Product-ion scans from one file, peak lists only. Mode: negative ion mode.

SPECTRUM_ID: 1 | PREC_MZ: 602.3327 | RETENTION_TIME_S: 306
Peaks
341.2196 = 539
441.3087 = 258
566.3564 = 663
602.3336 = 999

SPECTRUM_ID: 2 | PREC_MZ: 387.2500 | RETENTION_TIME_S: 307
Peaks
387.2501 = 999

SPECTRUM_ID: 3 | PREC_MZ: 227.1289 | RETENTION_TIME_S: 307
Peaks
165.1284 = 41
227.1289 = 999

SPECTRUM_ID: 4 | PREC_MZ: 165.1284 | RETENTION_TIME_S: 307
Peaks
80.0266 = 81
165.1287 = 999

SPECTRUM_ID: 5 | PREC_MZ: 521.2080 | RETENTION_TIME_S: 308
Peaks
521.2080 = 999

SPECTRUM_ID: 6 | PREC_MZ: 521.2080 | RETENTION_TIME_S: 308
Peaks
521.2090 = 999
521.3061 = 73

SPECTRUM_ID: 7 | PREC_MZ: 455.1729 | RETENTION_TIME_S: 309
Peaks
254.0851 = 139
323.1562 = 208
355.1555 = 165
367.1924 = 182
455.1689 = 999

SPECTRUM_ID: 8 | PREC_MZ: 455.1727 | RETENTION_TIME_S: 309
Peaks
323.1559 = 76
355.1554 = 85
367.1919 = 100
395.1402 = 58
427.1765 = 51
455.1696 = 999

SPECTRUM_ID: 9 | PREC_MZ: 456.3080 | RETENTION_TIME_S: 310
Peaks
357.2394 = 591
456.3080 = 999

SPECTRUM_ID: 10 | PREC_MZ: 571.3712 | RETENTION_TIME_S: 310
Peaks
571.3710 = 999

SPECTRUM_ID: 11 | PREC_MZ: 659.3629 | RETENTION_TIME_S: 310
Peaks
659.3629 = 999

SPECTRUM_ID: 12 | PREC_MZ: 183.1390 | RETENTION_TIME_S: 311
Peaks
183.1390 = 999

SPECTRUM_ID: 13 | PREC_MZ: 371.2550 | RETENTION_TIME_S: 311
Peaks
371.2549 = 999

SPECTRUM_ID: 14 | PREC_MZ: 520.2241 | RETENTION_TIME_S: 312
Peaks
520.2242 = 999

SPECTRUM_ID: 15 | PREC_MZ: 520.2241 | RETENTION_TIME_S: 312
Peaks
295.2279 = 50
407.1274 = 180
451.1539 = 899
520.2233 = 999

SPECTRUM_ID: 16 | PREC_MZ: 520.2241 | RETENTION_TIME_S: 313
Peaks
407.1272 = 196
451.1541 = 999
520.2242 = 984

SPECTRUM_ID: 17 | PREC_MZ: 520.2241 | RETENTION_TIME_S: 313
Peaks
295.2280 = 106
336.0768 = 81
407.1274 = 118
451.1539 = 999
520.2195 = 295

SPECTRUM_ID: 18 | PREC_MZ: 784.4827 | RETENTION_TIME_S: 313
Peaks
784.4826 = 999

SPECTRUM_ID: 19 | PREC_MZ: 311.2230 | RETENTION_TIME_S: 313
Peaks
311.2230 = 999

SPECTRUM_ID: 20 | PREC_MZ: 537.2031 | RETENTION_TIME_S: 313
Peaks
140.0508 = 501
280.0980 = 612
505.1772 = 999
537.1998 = 932

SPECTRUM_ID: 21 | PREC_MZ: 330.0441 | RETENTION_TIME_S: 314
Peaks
288.0337 = 91
330.0443 = 999

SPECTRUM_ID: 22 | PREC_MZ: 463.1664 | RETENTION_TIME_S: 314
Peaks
463.1664 = 999

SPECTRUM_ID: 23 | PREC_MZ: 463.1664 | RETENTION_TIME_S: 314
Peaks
279.0919 = 45
294.0796 = 76
321.1030 = 58
337.0990 = 67
338.1063 = 137
365.0934 = 78
366.1041 = 72
393.0883 = 96
394.0960 = 77
463.1688 = 999

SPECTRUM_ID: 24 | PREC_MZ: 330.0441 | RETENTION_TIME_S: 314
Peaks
288.0336 = 84
330.0443 = 999

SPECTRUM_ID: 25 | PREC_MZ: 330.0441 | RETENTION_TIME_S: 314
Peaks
330.0442 = 999

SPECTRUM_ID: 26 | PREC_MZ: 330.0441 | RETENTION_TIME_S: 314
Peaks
288.0337 = 302
330.0443 = 999

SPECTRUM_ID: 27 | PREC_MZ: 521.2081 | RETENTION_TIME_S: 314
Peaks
521.2097 = 999
521.3077 = 136

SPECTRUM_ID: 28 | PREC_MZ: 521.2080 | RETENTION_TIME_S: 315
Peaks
357.2394 = 259
521.2080 = 999

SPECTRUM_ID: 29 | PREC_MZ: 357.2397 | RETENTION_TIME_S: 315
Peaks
357.2397 = 999

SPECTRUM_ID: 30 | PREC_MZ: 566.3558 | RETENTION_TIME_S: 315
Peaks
566.3560 = 999

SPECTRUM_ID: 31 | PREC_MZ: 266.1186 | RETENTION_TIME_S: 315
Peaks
266.1186 = 999

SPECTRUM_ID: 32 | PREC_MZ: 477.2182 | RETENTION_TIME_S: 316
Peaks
477.1524 = 49
477.2181 = 999

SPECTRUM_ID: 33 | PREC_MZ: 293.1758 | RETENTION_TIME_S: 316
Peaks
293.1758 = 999

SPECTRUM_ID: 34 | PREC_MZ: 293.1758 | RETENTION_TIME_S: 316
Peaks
249.1861 = 715
293.1760 = 999

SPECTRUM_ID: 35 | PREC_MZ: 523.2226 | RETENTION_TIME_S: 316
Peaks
78.9589 = 391
125.0972 = 377
171.1024 = 560
479.2353 = 451
523.2184 = 999

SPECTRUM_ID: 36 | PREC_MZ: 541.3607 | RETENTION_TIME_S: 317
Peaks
541.3607 = 999

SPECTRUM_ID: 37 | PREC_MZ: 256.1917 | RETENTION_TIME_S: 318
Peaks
130.0875 = 999
256.1919 = 626

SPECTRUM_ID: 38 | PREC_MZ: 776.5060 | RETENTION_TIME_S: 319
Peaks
776.5062 = 999

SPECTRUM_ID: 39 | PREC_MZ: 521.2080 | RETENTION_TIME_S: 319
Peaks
521.2081 = 999

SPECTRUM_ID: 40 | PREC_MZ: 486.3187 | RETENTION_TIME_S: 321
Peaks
486.3188 = 999

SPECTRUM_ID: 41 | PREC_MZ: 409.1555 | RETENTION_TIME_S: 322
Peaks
409.1555 = 999

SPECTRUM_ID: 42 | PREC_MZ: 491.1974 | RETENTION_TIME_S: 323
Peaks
433.1559 = 200
491.1966 = 999

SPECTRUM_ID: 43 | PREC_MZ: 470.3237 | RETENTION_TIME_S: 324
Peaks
300.0336 = 20
470.3239 = 999

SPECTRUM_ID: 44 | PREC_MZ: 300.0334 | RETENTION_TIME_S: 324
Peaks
258.0772 = 105
300.0338 = 999

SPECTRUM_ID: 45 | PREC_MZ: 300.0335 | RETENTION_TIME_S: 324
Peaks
300.0335 = 999

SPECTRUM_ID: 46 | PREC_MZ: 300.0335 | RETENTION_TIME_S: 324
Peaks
258.0772 = 146
300.0338 = 999

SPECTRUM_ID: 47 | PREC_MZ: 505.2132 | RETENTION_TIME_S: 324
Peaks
505.2131 = 999

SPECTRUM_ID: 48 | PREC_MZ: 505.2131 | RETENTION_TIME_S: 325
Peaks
436.1431 = 221
505.2146 = 999

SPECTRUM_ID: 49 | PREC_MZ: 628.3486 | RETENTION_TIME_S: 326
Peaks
628.3486 = 999

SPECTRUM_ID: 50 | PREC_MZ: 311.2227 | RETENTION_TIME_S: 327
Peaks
293.2120 = 123
311.2228 = 999

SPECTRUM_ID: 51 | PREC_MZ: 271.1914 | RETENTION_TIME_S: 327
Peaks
271.1915 = 999
